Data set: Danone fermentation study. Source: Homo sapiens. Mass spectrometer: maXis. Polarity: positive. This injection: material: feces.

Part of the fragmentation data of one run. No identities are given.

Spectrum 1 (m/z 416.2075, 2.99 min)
86.088	0.18
128.071	0.18
132.092	0.11
155.062	0.11
163.041	0.13
165.054	0.33
173.059	0.24
179.035	0.13
185.058	0.13
187.076	0.13
190.062	0.21
203.076	0.15
205.086	0.52
207.069	0.14
217.079	0.29
233.084	0.14
235.098	0.14
237.056	0.11
237.114	0.14
251.090	0.16
265.102	0.23
299.095	0.34
330.114	0.11
357.131	0.55
358.138	0.13
383.157	0.19
414.249	0.18
416.210	1.00

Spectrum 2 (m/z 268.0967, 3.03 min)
98.960	0.09
98.977	0.16
105.043	0.09
107.047	0.66
110.977	0.09
121.063	0.10
142.059	0.09
164.036	0.10
177.008	0.20
185.049	0.10
186.059	0.09
191.104	0.13
195.013	0.16
195.032	0.10
203.013	0.09
209.116	0.37
210.106	0.09
217.079	0.15
225.033	0.11
234.064	0.13
236.143	0.09
239.947	0.09
243.062	0.09
249.083	0.11
249.150	0.25
250.150	0.12
260.090	0.12
268.099	1.00

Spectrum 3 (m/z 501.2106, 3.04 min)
120.081	0.05
164.044	0.05
206.083	0.05
209.045	0.05
213.115	0.05
243.100	0.05
289.052	0.05
294.159	0.05
298.152	0.05
330.206	0.05
333.108	0.07
334.095	0.06
335.044	0.06
339.092	0.06
346.043	0.06
356.659	0.05
364.669	0.06
365.090	0.06
369.250	0.07
369.281	0.07
381.203	0.05
416.146	0.05
417.174	0.06
449.288	0.05
465.199	0.06
499.260	0.14
499.297	0.07
501.209	1.00

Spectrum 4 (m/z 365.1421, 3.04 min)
85.028	0.02
126.091	0.02
127.081	0.02
137.042	0.03
149.060	0.02
155.105	0.01
161.095	0.01
163.008	0.02
167.010	0.02
178.084	0.02
191.112	0.02
200.070	0.02
240.035	0.01
250.022	0.01
263.848	0.02
265.178	0.02
278.070	0.02
281.103	0.02
292.006	0.01
295.166	0.01
309.173	0.02
326.776	0.02
346.069	0.02
347.191	0.03
359.178	0.02
363.143	0.02
363.207	0.01
365.138	1.00

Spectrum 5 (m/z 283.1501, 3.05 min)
96.044	0.07
107.048	0.07
108.048	0.07
111.080	0.07
113.060	0.07
138.046	0.06
147.079	0.11
149.134	0.07
163.107	0.06
170.088	0.07
181.126	0.12
183.100	0.09
187.114	0.06
193.095	0.07
199.083	0.06
199.151	0.07
219.058	0.06
219.165	0.07
230.192	0.07
243.030	0.06
258.915	0.07
261.044	0.09
262.040	0.08
264.149	0.06
265.108	0.07
279.052	0.07
281.155	0.09
283.151	1.00

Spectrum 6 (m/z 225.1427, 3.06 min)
93.073	0.05
99.040	0.06
107.085	0.04
119.087	0.07
121.100	0.07
123.077	0.04
139.075	0.05
149.056	0.04
155.106	0.04
167.071	0.10
169.049	0.05
173.023	0.08
177.978	0.04
178.126	0.07
179.082	0.05
179.113	0.05
180.139	0.06
180.178	0.04
184.091	0.05
191.107	0.09
194.088	0.05
201.046	0.06
207.039	0.05
209.113	0.08
209.151	0.06
211.078	0.07
222.056	0.06
225.146	1.00

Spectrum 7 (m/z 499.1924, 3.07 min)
107.049	0.05
121.104	0.03
133.065	0.04
139.076	0.03
159.078	0.04
172.112	0.03
182.085	0.03
187.112	0.04
208.046	0.03
225.156	0.03
226.119	0.03
237.099	0.03
258.043	0.04
265.083	0.03
268.096	0.03
282.299	0.03
295.015	0.03
319.083	0.03
334.139	0.03
335.154	0.04
337.114	0.05
369.113	0.04
372.118	0.05
386.257	0.05
401.667	0.03
479.202	0.04
497.207	0.03
499.195	1.00

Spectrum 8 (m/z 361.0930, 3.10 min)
97.062	0.04
105.038	0.06
137.028	0.04
137.065	0.04
147.044	0.06
149.062	0.07
161.062	0.05
162.964	0.04
163.075	0.78
167.104	0.04
169.016	0.08
174.064	0.04
177.086	0.05
191.087	0.06
203.036	0.04
204.013	0.04
214.967	0.04
216.126	0.07
223.089	0.04
223.156	0.05
259.110	0.05
298.170	0.05
303.052	0.08
313.030	0.07
321.094	0.07
331.044	0.57
346.074	0.11
361.093	1.00

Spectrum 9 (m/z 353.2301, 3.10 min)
85.103	0.07
99.043	0.06
105.034	0.07
120.080	0.07
122.089	0.07
138.069	0.06
141.130	0.08
168.084	0.07
183.088	0.06
208.105	0.06
217.076	0.07
223.129	0.09
234.105	0.06
253.124	0.06
259.147	0.06
260.053	0.07
284.070	0.07
290.183	0.06
308.230	0.07
310.844	0.07
319.164	0.08
333.167	0.08
335.216	0.20
336.213	0.09
337.168	0.07
351.178	0.52
351.244	0.11
353.228	1.00

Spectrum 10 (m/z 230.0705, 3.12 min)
77.039	0.01
95.048	0.03
100.990	0.01
105.034	0.57
106.036	0.06
117.001	0.01
118.994	0.01
145.022	0.02
149.060	0.20
150.064	0.23
151.065	0.02
160.992	0.07
161.990	0.02
163.028	0.06
179.002	0.12
181.039	0.10
197.012	0.27
207.028	0.01
207.055	0.07
209.055	0.01
210.976	0.01
211.097	0.01
212.100	0.06
215.022	0.38
216.029	0.04
219.016	0.02
225.063	0.08
230.071	1.00

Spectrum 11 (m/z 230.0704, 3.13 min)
77.038	0.02
100.993	0.01
105.033	0.52
106.038	0.05
107.041	0.01
118.999	0.01
145.017	0.02
149.060	0.16
150.063	0.16
151.067	0.01
160.992	0.04
163.030	0.05
179.003	0.10
181.011	0.01
181.038	0.05
197.012	0.17
198.014	0.02
199.014	0.01
207.053	0.04
208.062	0.01
211.093	0.01
212.099	0.03
213.103	0.01
215.023	0.32
216.024	0.03
217.023	0.01
225.064	0.05
230.071	1.00

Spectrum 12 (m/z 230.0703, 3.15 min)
77.037	0.02
92.900	0.02
95.048	0.02
105.033	0.44
106.036	0.07
119.003	0.02
143.034	0.02
145.013	0.02
149.060	0.26
150.063	0.21
151.066	0.02
152.043	0.02
160.986	0.03
161.992	0.02
163.028	0.04
179.000	0.09
179.121	0.02
180.004	0.03
181.038	0.06
197.012	0.22
202.010	0.02
207.056	0.05
212.102	0.05
215.023	0.30
216.029	0.05
217.019	0.02
225.062	0.05
230.070	1.00

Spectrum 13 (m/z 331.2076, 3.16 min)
84.080	0.02
93.068	0.02
97.065	0.03
105.034	0.04
121.102	0.03
133.102	0.03
149.060	1.00
150.064	0.14
159.066	0.03
179.102	0.02
183.125	0.02
203.147	0.02
214.127	0.02
219.125	0.03
228.121	0.02
230.070	0.04
233.076	0.02
246.101	0.03
267.027	0.02
282.085	0.03
285.060	0.03
289.033	0.02
296.150	0.03
297.167	0.05
315.129	0.03
316.009	0.03
329.191	0.04
331.209	0.74

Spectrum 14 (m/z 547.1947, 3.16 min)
143.110	0.01
181.049	0.02
233.078	0.21
234.083	0.02
335.181	0.01
337.105	1.00
337.198	0.01
338.058	0.01
338.106	0.27
339.111	0.03
343.106	0.01
445.169	0.01
526.758	0.01
526.991	0.02

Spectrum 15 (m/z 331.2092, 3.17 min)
105.034	0.06
149.060	1.00
150.063	0.13
176.039	0.02
180.090	0.02
187.114	0.02
191.034	0.02
197.010	0.02
198.079	0.02
201.114	0.02
215.025	0.02
216.099	0.03
219.142	0.02
229.081	0.02
230.071	0.02
231.162	0.02
233.129	0.02
236.950	0.02
254.072	0.02
257.104	0.03
277.025	0.02
280.163	0.02
295.095	0.05
297.852	0.02
301.121	0.03
329.152	0.03
329.188	0.03
331.209	0.60

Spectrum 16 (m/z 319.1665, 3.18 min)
101.059	0.07
124.075	0.08
131.079	0.08
134.061	0.18
135.062	0.10
148.076	0.67
149.059	0.12
149.084	0.15
150.063	0.11
166.086	0.97
176.068	0.12
192.065	0.07
194.083	1.00
194.131	0.07
194.989	0.07
195.088	0.09
196.095	0.08
230.071	0.07
259.086	0.07
273.161	0.31
274.160	0.11
291.165	0.33
293.101	0.12
301.153	0.98
301.222	0.07
302.094	0.09
317.151	0.07
319.162	0.78

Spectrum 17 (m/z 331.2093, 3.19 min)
105.037	0.03
106.038	0.02
114.092	0.01
127.083	0.02
149.059	1.00
150.061	0.15
155.088	0.01
159.097	0.02
170.062	0.02
171.081	0.02
186.114	0.01
195.062	0.02
201.122	0.02
207.116	0.02
210.089	0.02
215.017	0.02
216.103	0.06
217.101	0.02
221.071	0.02
233.125	0.04
239.106	0.02
245.089	0.02
249.144	0.02
255.108	0.02
297.136	0.02
302.118	0.02
329.199	0.06
331.207	0.53

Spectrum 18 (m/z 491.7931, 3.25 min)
89.059	0.49
102.069	0.41
133.084	0.39
147.086	0.33
149.095	0.22
167.112	0.25
177.113	0.31
210.113	1.00
218.014	0.23
233.074	0.23
242.153	0.21
279.121	0.30
281.174	0.33
298.171	0.21
309.075	0.31
333.268	0.33
359.137	0.33
393.208	0.21
400.056	0.21
423.953	0.23
439.748	0.21
466.247	0.21
472.291	0.27
475.227	0.34
483.285	0.33
483.785	0.26
489.280	0.22
491.793	0.44

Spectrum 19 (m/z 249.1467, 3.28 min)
82.072	0.05
83.085	0.05
98.987	0.05
105.040	0.03
105.069	0.05
120.060	0.05
124.115	0.05
126.085	0.03
133.016	0.08
137.093	0.03
151.098	0.06
152.065	0.06
157.066	0.06
175.003	0.03
182.057	0.08
183.100	0.05
195.138	0.06
200.061	0.07
203.056	0.09
213.029	0.08
215.021	0.20
215.147	0.06
216.160	0.04
221.064	0.10
233.081	0.05
237.023	0.04
249.147	1.00

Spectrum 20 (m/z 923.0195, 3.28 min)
185.950	0.04
229.925	0.06
245.936	0.08
246.918	0.04
247.931	0.20
250.912	0.07
256.963	0.04
319.933	0.06
321.931	0.15
339.944	0.04
341.938	0.06
342.924	0.03
431.945	0.04
433.944	0.11
453.951	0.07
454.935	0.04
543.961	0.04
545.956	0.06
563.972	0.04
565.963	0.21
566.954	0.05
657.975	0.06
675.978	0.05
677.978	0.45
678.976	0.07
789.988	0.57
790.990	0.09
923.014	1.00

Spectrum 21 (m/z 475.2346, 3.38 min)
121.069	0.13
137.061	0.13
145.098	0.17
147.079	0.29
149.133	0.13
159.120	0.13
167.075	0.16
171.082	0.17
179.075	0.12
209.117	0.12
209.134	0.13
219.104	0.14
225.079	0.14
227.138	0.19
269.095	0.11
283.046	0.13
285.099	0.11
286.204	0.11
304.192	0.12
341.173	0.16
375.224	0.12
386.208	0.13
394.206	0.12
414.347	0.12
456.237	0.15
457.230	0.52
458.226	0.16
475.231	1.00

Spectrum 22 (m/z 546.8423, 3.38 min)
89.059	0.23
96.057	0.05
133.090	0.05
155.100	0.05
157.087	0.06
177.109	0.05
188.105	0.05
233.076	0.24
234.083	0.04
244.014	0.04
245.154	0.04
247.934	0.04
265.162	0.07
267.154	0.04
277.102	0.06
327.091	0.04
337.105	1.00
338.107	0.15
339.094	0.05
365.139	0.06
389.113	0.04
423.718	0.05
480.679	0.04
482.152	0.04
526.999	0.09
538.217	0.04
544.267	0.04
544.357	0.04

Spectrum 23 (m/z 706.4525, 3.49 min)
109.066	0.05
116.073	0.04
175.115	0.05
243.092	0.04
284.020	0.04
291.952	0.05
337.100	0.06
339.142	0.04
353.141	0.04
365.140	0.16
365.193	0.09
366.143	0.05
387.185	0.04
391.198	0.07
392.206	0.06
400.487	0.07
413.187	0.04
460.226	0.06
511.177	0.05
515.708	0.04
571.908	0.04
596.737	0.04
632.304	0.04
645.368	0.04
690.813	0.04
692.362	0.04
699.062	0.05
706.454	1.00

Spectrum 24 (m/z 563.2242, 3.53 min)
139.095	0.04
147.008	0.07
149.057	0.04
154.030	0.04
165.075	0.04
184.051	0.04
199.081	0.04
225.054	0.04
242.113	0.08
247.096	0.05
249.112	0.31
249.146	0.10
301.153	0.04
335.183	0.13
336.938	0.06
337.048	0.09
337.104	1.00
337.149	0.07
338.113	0.16
351.961	0.05
355.135	0.06
385.217	0.05
422.111	0.04
434.679	0.05
494.016	0.04
498.509	0.06
519.131	0.04
561.335	0.08

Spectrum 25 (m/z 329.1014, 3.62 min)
121.102	0.06
125.056	0.06
149.058	0.58
157.020	0.05
159.116	0.06
177.128	0.05
181.016	0.07
181.126	0.07
183.109	0.08
187.101	0.10
191.104	0.08
197.132	0.05
209.117	0.13
211.085	0.06
238.084	0.05
241.197	0.05
247.085	0.09
259.076	0.06
271.059	0.10
273.174	0.05
295.191	0.27
299.054	0.99
300.058	0.15
301.062	0.08
309.200	0.08
311.158	0.06
314.078	0.24
329.101	1.00

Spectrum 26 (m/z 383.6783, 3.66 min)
143.100	0.03
151.114	0.03
153.163	0.03
159.114	0.03
172.135	0.04
175.067	0.03
179.145	0.04
197.127	0.03
209.095	0.03
221.110	0.03
239.125	0.03
265.027	0.03
269.110	0.03
278.113	0.03
294.113	0.03
295.006	0.03
303.154	0.04
304.131	0.03
310.134	0.03
319.653	0.03
349.195	0.03
363.170	0.03
363.233	0.03
369.680	0.03
374.669	0.07
375.166	0.04
381.184	0.04
383.679	1.00

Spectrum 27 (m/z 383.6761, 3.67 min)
125.053	0.07
139.079	0.04
141.115	0.06
180.109	0.05
185.115	0.04
188.062	0.05
194.115	0.04
203.061	0.04
234.132	0.05
239.118	0.05
243.177	0.04
262.072	0.06
263.066	0.05
265.084	0.07
292.165	0.05
297.678	0.05
349.201	0.06
349.243	0.05
350.209	0.04
360.672	0.07
365.267	0.05
369.178	0.13
369.679	0.05
370.674	0.05
374.674	0.07
381.187	0.07
381.279	0.09
383.677	1.00

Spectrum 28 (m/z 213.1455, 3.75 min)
85.027	0.06
95.050	0.06
123.118	0.08
124.083	0.08
125.057	0.09
133.105	0.08
135.113	0.15
136.119	0.07
139.110	0.07
142.092	0.07
144.001	0.12
149.059	0.16
149.130	0.05
149.946	0.09
150.016	0.09
150.063	0.12
157.101	0.07
169.007	0.08
176.148	0.06
179.050	0.06
189.043	0.06
189.087	0.06
191.011	0.09
194.149	0.05
194.250	0.07
195.167	0.06
210.991	0.08
213.145	1.00

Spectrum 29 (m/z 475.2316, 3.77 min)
121.066	0.16
121.099	0.18
153.134	0.13
155.050	0.14
155.066	0.16
169.104	0.15
183.065	0.24
185.084	0.16
201.097	0.16
204.115	0.18
209.098	0.20
225.129	0.14
247.144	0.14
251.159	0.16
263.126	0.13
263.305	0.16
265.153	0.14
299.157	0.16
351.198	0.24
369.203	0.21
379.200	0.16
380.332	1.00
398.346	0.27
424.113	0.14
455.203	0.22
473.246	0.21
473.340	0.14
475.239	0.63

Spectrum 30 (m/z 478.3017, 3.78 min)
109.065	0.12
111.078	0.09
123.085	0.11
143.110	0.12
150.040	0.11
163.117	0.09
165.077	0.10
186.098	0.10
204.106	0.09
231.169	0.14
248.761	0.09
251.165	0.39
267.160	0.14
271.051	0.10
320.134	0.11
332.175	0.10
335.069	0.09
345.695	0.09
380.330	0.91
381.332	0.32
398.202	0.10
398.340	0.63
399.348	0.09
435.931	0.10
447.650	0.11
460.247	0.10
475.271	0.10
478.298	1.00
